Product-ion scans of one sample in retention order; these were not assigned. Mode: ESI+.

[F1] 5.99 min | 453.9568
453.956 40
451.958 7
446.949 8
444.953 9
294.879 6
139.097 5
127.098 20
111.075 6
110.071 100
109.063 6
98.071 16
97.063 8

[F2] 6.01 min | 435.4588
435.458 8
419.947 5
419.449 2
418.948 7
417.948 4
334.856 3
332.857 6
330.860 3
321.886 2
319.874 3
317.875 2
308.876 2
306.878 5
304.880 2
297.880 2
296.876 26
295.882 5
294.878 55
293.885 3
293.853 3
292.880 27
291.855 7
289.857 3
266.012 2
253.022 3
242.971 6
240.972 5
227.949 3
225.951 3
172.942 2
170.944 2
137.082 2
127.097 9
111.074 5
110.071 100
98.071 13

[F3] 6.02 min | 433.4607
433.460 2
419.947 3
419.449 2
418.948 8
418.450 2
417.948 6
334.855 2
332.858 6
330.860 3
321.887 2
319.875 3
317.876 2
306.878 5
304.880 3
296.876 18
295.882 4
294.878 57
293.885 3
293.853 2
292.880 33
291.855 7
289.857 4
266.011 2
253.022 3
252.023 2
242.971 5
240.973 6
227.949 3
225.951 4
172.941 2
170.944 2
137.082 3
127.097 9
111.074 5
110.071 100
98.071 14

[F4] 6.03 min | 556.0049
553.971 7
553.013 2
524.982 6
523.978 38
522.983 14
521.980 75
520.986 13
492.954 3
491.952 12
490.957 5
489.954 25
296.877 5
294.878 8
208.083 2
183.088 8
181.072 4
178.072 3
167.092 3
151.061 19
141.084 10
140.081 100
139.072 3
138.066 13
137.089 4
136.087 10
126.066 14
125.082 26
125.058 5
124.086 8
124.050 4
123.066 5
112.050 4
110.071 15
108.056 6
98.060 10
96.056 10

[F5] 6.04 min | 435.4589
435.458 9
419.947 5
419.449 2
418.947 8
417.948 5
334.856 3
332.858 7
330.860 3
319.875 3
308.876 2
306.878 5
304.880 2
297.880 2
296.876 29
295.882 6
294.878 60
293.885 3
293.853 4
292.880 30
291.855 8
289.857 4
266.012 2
253.022 3
242.971 6
240.972 6
227.949 4
225.951 4
183.111 2
172.942 3
170.944 3
137.082 3
127.098 11
111.074 7
110.071 100
98.071 18
84.044 2

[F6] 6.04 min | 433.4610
433.460 2
419.947 4
419.449 3
418.948 9
418.450 2
417.948 6
334.856 2
332.857 6
330.860 4
321.887 2
319.875 3
306.878 5
304.880 3
296.876 20
295.882 5
294.878 59
293.885 3
293.853 2
292.880 34
291.855 7
289.857 4
266.012 2
253.022 3
252.023 2
242.971 5
240.973 6
227.949 3
225.951 4
172.941 2
170.944 3
137.082 3
127.097 10
111.074 5
110.071 100
98.071 14
84.044 2

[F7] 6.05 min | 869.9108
869.909 33
867.911 23
866.916 1
865.914 2
574.023 1
533.016 1
531.017 3
529.018 1
507.036 1
505.038 2
503.039 1
447.980 3
445.981 1
422.937 2
376.932 2
294.878 1
183.111 4
137.082 4
127.097 15
125.082 2
111.074 6
110.151 1
110.071 100
109.063 2
98.071 10

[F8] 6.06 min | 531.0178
531.017 49
529.019 22
159.101 4
137.082 3
127.097 11
127.075 5
122.071 2
111.074 5
110.071 100
98.071 16

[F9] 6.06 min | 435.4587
435.458 12
419.947 6
419.449 3
418.948 9
417.949 6
334.856 4
332.858 9
330.860 4
319.875 4
308.876 3
306.878 6
304.880 3
297.880 3
296.877 36
295.883 7
294.879 74
293.885 4
293.853 4
292.881 38
291.855 10
289.858 5
266.012 3
253.022 4
242.971 8
240.973 7
227.949 5
225.951 5
183.111 2
172.942 3
170.944 3
137.082 4
127.098 14
111.074 9
110.071 100
98.071 21
84.045 2

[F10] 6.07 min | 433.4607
433.460 2
419.947 4
419.449 3
418.948 10
418.450 2
417.949 7
334.856 3
332.858 7
330.860 4
321.887 2
319.875 4
317.876 2
306.878 6
304.880 3
296.876 23
295.882 5
294.878 69
293.885 4
293.853 3
292.880 40
291.855 8
289.857 5
266.012 3
253.022 4
252.023 2
242.971 6
240.973 7
227.949 4
225.951 5
172.942 2
170.944 3
137.082 3
127.098 12
111.074 6
110.071 100
98.071 18

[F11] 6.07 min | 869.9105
869.910 37
867.912 25
866.917 2
865.915 3
574.023 1
533.015 1
531.017 4
529.019 2
505.038 2
503.040 1
449.978 1
447.980 3
445.982 1
422.937 2
376.932 2
294.879 1
183.111 4
182.103 1
137.082 4
127.098 15
125.082 2
111.074 5
110.151 1
110.071 100
109.063 2
98.071 11

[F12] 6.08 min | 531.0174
531.018 47
529.020 23
159.101 3
137.082 2
127.098 10
127.076 2
122.071 2
111.074 6
110.071 100
98.071 15

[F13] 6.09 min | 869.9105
869.910 37
867.912 25
866.917 2
865.914 3
574.024 2
533.016 2
531.018 4
529.020 2
507.037 1
505.039 3
503.040 1
449.979 1
447.981 3
445.983 1
424.936 1
422.938 2
378.930 1
376.932 3
374.935 1
294.879 1
183.111 5
182.104 1
137.082 5
127.098 18
125.082 2
111.074 7
110.151 2
110.071 100
109.063 3
98.071 13
83.060 1

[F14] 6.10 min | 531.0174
531.018 47
529.020 24
152.081 2
137.083 3
127.098 11
127.076 2
111.074 5
110.071 100
98.071 15

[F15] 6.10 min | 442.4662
442.467 11
426.955 6
426.457 3
425.956 7
424.956 6
334.857 5
332.858 8
330.859 4
321.876 3
319.875 5
308.877 4
306.878 6
297.880 5
296.876 44
295.883 8
294.878 88
293.886 5
293.853 5
292.880 39
291.854 8
289.857 6
273.019 8
260.030 4
242.971 10
240.973 9
227.949 5
225.951 4
197.127 12
167.093 4
151.097 13
141.113 36
126.066 4
125.089 6
124.087 100
110.071 10
96.055 8

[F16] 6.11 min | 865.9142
865.914 10
574.023 1
572.026 1
531.017 3
529.019 3
505.038 2
503.041 2
447.980 2
445.982 2
422.938 2
420.940 1
376.932 2
374.934 2
183.111 4
182.103 1
137.082 4
127.098 15
125.082 2
111.074 4
110.071 100
109.063 2
98.071 10

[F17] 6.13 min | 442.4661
442.467 12
426.954 5
425.956 7
424.956 5
422.937 4
334.857 4
332.858 10
321.875 4
319.875 5
308.876 4
306.879 7
297.880 5
296.877 45
295.883 8
294.879 86
293.888 5
293.854 5
292.881 44
291.856 8
289.857 4
274.018 4
273.020 6
260.031 4
242.971 10
240.973 8
227.949 6
225.951 6
197.127 11
167.092 4
151.098 12
141.113 37
126.066 4
125.090 8
124.087 100
110.071 9
96.056 7

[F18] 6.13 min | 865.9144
865.914 10
574.023 1
572.026 1
531.017 3
529.019 2
505.039 2
503.040 2
447.979 2
445.983 2
422.938 2
420.939 1
376.932 2
374.934 2
183.111 3
182.103 1
137.082 4
127.098 14
125.082 1
111.074 4
110.071 100
109.063 2
98.071 11

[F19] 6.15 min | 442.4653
442.466 10
426.955 5
425.956 6
424.956 5
334.857 4
332.857 10
330.859 4
321.874 4
319.875 4
308.876 3
306.879 5
297.880 4
296.877 44
295.883 9
294.879 78
293.887 5
293.854 4
292.881 38
291.855 8
289.857 4
273.021 4
260.031 4
242.971 12
240.973 8
227.950 6
225.951 6
197.127 11
167.093 4
151.098 12
142.116 3
141.113 37
126.066 5
125.090 7
124.087 100
110.071 13
96.056 7

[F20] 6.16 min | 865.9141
865.914 9
574.024 1
572.026 1
531.017 3
529.018 3
505.038 2
503.039 2
447.980 2
445.982 2
422.938 2
420.940 1
376.932 2
374.934 2
292.881 1
183.111 4
182.103 1
137.082 4
127.098 14
125.082 2
111.074 4
110.071 100
109.063 2
98.071 10

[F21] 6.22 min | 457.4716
442.458 5
441.959 2
441.459 6
440.961 2
440.460 4
425.948 2
424.949 3
423.951 3
421.954 3
378.930 6
377.934 2
376.932 13
374.934 7
332.858 3
330.860 2
319.874 2
306.878 2
296.877 13
295.885 2
294.879 28
293.890 2
292.881 15
291.855 3
242.972 4
240.973 4
227.949 2
225.951 2
214.976 2
212.978 2
139.098 8
123.074 6
122.071 100
110.071 18
98.071 2
84.044 2
80.050 3

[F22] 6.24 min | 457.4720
442.959 1
442.458 5
441.961 2
441.460 5
440.459 4
424.948 2
423.950 2
421.953 2
378.930 5
376.932 10
374.934 5
334.857 2
332.858 3
330.861 2
319.876 2
306.879 2
296.877 14
295.885 3
294.879 27
293.893 3
292.881 13
291.856 3
289.858 1
242.972 4
240.973 4
227.950 2
225.952 2
214.976 2
212.979 2
139.098 11
123.074 7
122.071 100
110.071 18
98.071 2
84.044 2
80.050 3

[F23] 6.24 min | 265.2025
265.202 64
139.112 2
111.074 6
110.071 100
69.070 1

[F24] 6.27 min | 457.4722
442.957 1
442.458 3
441.959 2
441.458 5
440.459 3
423.951 2
421.953 3
419.956 1
378.930 5
377.934 2
376.932 12
374.933 6
332.858 2
330.861 1
321.887 1
319.874 2
296.876 10
295.884 2
294.879 23
293.892 2
292.881 11
291.854 2
278.884 1
242.971 3
240.972 4
227.948 2
225.950 1
214.976 2
212.978 2
139.097 7
123.074 6
122.071 100
110.071 13
98.071 1
84.044 2
80.049 3

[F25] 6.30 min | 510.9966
510.997 28
508.990 12
507.984 19
343.049 5
342.050 9
341.051 7
332.859 6
321.888 7
297.879 6
296.876 47
295.882 9
294.878 100
293.883 7
292.881 46
291.856 7
280.881 5
278.884 7
242.972 12
240.973 13
225.951 5
167.093 6
152.082 9
128.070 5
127.098 28
124.087 15
122.071 11
111.074 6
111.055 10
110.071 83
98.072 25

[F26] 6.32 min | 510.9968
510.996 21
508.994 5
507.984 13
422.936 4
342.051 7
341.051 5
332.858 4
321.887 5
319.877 4
317.876 4
297.880 4
296.877 31
295.882 7
294.879 73
293.885 4
292.881 41
291.855 5
280.881 4
278.883 10
276.885 5
242.971 8
240.973 9
227.947 5
225.950 4
167.092 7
158.092 6
152.082 9
140.082 9
128.070 5
127.098 25
124.087 10
122.071 8
111.074 5
111.056 6
110.071 100
98.071 24

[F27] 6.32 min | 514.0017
514.001 71
512.498 9
511.998 20
511.498 8
510.996 12
422.940 4
342.052 6
332.857 5
319.873 4
296.877 41
295.882 6
294.879 63
292.880 20
280.883 6
278.884 10
276.885 5
242.971 8
240.972 6
227.950 4
158.092 6
152.082 5
140.082 15
137.082 4
127.098 19
122.071 7
111.074 6
111.056 7
110.071 100
98.071 22

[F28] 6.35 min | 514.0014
514.001 58
512.500 7
511.998 15
510.996 6
422.936 5
343.052 4
342.052 5
332.858 5
319.875 5
297.881 4
296.877 34
295.884 4
294.878 60
292.881 18
291.855 4
280.882 6
278.884 9
276.886 5
242.971 6
240.974 5
158.092 7
156.077 5
152.082 6
140.082 15
127.098 22
122.071 4
111.074 7
110.071 100
98.071 18

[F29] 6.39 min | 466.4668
466.468 39
464.469 5
424.936 10
422.939 17
420.940 9
332.856 8
330.861 5
319.874 7
298.020 8
297.020 17
296.877 49
296.022 9
295.883 8
294.879 100
292.881 53
291.856 9
284.030 9
280.883 6
278.883 14
276.885 7
242.971 11
240.973 10
227.949 6
225.951 5
153.077 18
142.061 5
140.082 8
138.066 5
137.082 24
125.082 13
124.087 6
122.071 7
111.073 5
110.071 75
98.071 16
80.050 9

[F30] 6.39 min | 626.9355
626.936 100
624.938 94
623.946 6
302.040 5
301.037 35
300.043 7
299.040 27
284.011 6
282.012 6
275.058 13
273.060 7
255.980 4
241.980 4
241.005 12
239.008 10
219.113 10
200.974 7
198.976 5
160.088 5

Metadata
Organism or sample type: Pseudoceratina (sponge)
Run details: setting: Solomon Islands; extract: dichloromethane-methanol (1:1); method: C18 reversed phase, positive ESI, Bruker ImpactII Qq-TOF; material: frozen sponge tissue
Data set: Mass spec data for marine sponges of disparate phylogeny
